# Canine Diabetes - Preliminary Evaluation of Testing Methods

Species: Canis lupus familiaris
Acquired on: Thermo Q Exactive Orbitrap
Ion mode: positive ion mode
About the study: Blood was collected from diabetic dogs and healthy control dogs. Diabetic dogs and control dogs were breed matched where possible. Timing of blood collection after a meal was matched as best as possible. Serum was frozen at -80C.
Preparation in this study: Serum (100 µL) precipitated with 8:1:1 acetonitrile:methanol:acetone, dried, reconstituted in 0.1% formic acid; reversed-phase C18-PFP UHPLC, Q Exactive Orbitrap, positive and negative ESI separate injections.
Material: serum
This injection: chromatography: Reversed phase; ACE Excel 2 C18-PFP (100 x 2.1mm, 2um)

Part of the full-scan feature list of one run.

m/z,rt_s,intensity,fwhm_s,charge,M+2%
139.9820,33,7.6e5,29,-,-
203.2225,33,2.7e5,3,-,-
116.9661,33,2.3e5,21,-,-
118.9425,34,9.4e5,20,-,-
157.9736,34,3.1e5,24,-,-
113.0233,34,2.4e5,28,-,-
136.9530,34,6.5e5,21,-,-
139.9631,34,4.7e5,26,-,-
123.0441,34,2.1e5,30,-,-
120.0235,34,8.3e5,6,-,-
135.9452,34,2.3e5,24,-,-
130.0078,35,6.4e5,5,-,-
134.9866,35,2.5e5,5,-,-
100.0327,36,9.2e5,4,-,-
118.9838,36,2.2e5,3,-,-
176.0131,36,2.1e5,6,-,-
158.0025,36,1.0e6,6,-,-
185.0229,36,8.3e5,3,-,-
108.5363,36,8.3e5,3,-,-
194.9745,36,6.9e5,3,-,-
102.5354,36,3.9e5,4,-,-
203.0334,36,3.4e5,3,-,-
156.0138,36,3.3e5,3,-,-
91.5237,36,2.8e5,3,-,-
82.0222,36,2.5e5,3,-,-
81.0142,36,2.4e5,3,-,-
208.9895,36,2.4e5,3,-,-
104.5233,36,2.3e5,3,-,-
93.0153,36,2.3e5,3,-,-
147.9894,36,2.3e5,3,-,-
91.5422,36,2.1e5,3,-,-
244.0548,36,1.9e5,2,-,-
148.9757,36,1.4e6,4,-,-
105.0032,36,1.2e6,3,-,-
171.9914,36,1.1e6,4,1,-
169.9599,36,1.1e6,3,1,66
146.0295,36,9.0e5,3,1,-
97.0284,36,8.0e5,5,-,-
111.0391,36,7.4e5,4,-,-
144.9471,36,5.5e5,3,-,-
126.9366,36,5.4e5,3,-,-
97.9913,36,4.7e5,3,-,-
148.0182,36,4.6e5,6,-,-
169.0454,36,4.6e5,3,1,-
132.9980,36,3.6e5,3,-,-
144.9919,36,3.3e5,3,-,-
129.9789,36,3.3e5,3,-,-
128.9335,36,3.3e5,3,1,63
83.5359,36,3.2e5,3,-,-
190.0020,36,2.7e5,3,-,-
83.0372,36,2.5e5,3,-,-
106.9919,36,2.5e5,5,-,-
130.9651,37,1.3e6,3,-,-
86.9927,37,5.3e5,3,1,16
79.5195,37,4.3e5,3,-,-
91.0243,37,4.1e5,3,-,-
94.0450,37,3.1e5,3,-,-
100.0291,37,3.0e5,3,-,-
88.5248,37,2.9e5,4,-,-
97.5337,37,2.6e5,3,-,-
125.0024,37,2.6e5,5,-,-
107.0007,37,2.0e5,3,-,-
142.9888,37,1.9e5,2,-,-
116.0705,37,5.0e5,33,-,-
89.1074,37,2.1e5,3,-,-
133.0969,37,9.6e5,2,1,-
232.9276,37,4.7e5,3,-,-
214.9170,37,4.4e5,2,-,-
255.9436,37,3.0e5,2,-,-
130.0861,37,5.8e5,2,-,-
282.9042,37,4.3e5,1,1,-
350.8914,37,2.7e5,1,-,-
170.9570,37,1.1e6,1,-,-
193.9731,37,4.8e5,1,-,-
156.0419,37,4.1e5,3,-,-
204.9566,38,4.1e5,1,-,-
272.9438,38,3.5e5,1,-,-
196.9607,38,3.2e5,2,-,-
134.9662,38,1.9e5,2,-,-
356.9083,38,1.5e6,2,1,5
424.8955,38,1.1e6,2,1,5
492.8833,38,6.2e5,2,-,-
628.8580,38,3.6e5,2,-,-
312.8877,38,3.0e5,1,-,-
304.8941,38,2.4e5,2,-,-
560.8707,38,4.1e5,2,-,-
696.8447,38,3.5e5,2,1,-
156.9484,38,3.3e5,2,-,-
193.0833,38,3.0e5,5,-,-
764.8331,38,2.7e5,2,-,-
157.0466,38,2.4e5,5,-,-
832.8195,38,2.0e5,2,-,-
165.0883,38,6.9e5,5,1,-
124.0367,38,4.1e5,6,-,-
631.8661,38,2.3e5,2,-,-
207.1348,38,2.1e5,5,-,-
179.0674,38,3.8e5,5,1,-
96.0418,38,2.4e5,4,-,-
181.0830,39,3.7e5,5,-,-
123.0413,39,3.6e5,5,-,-
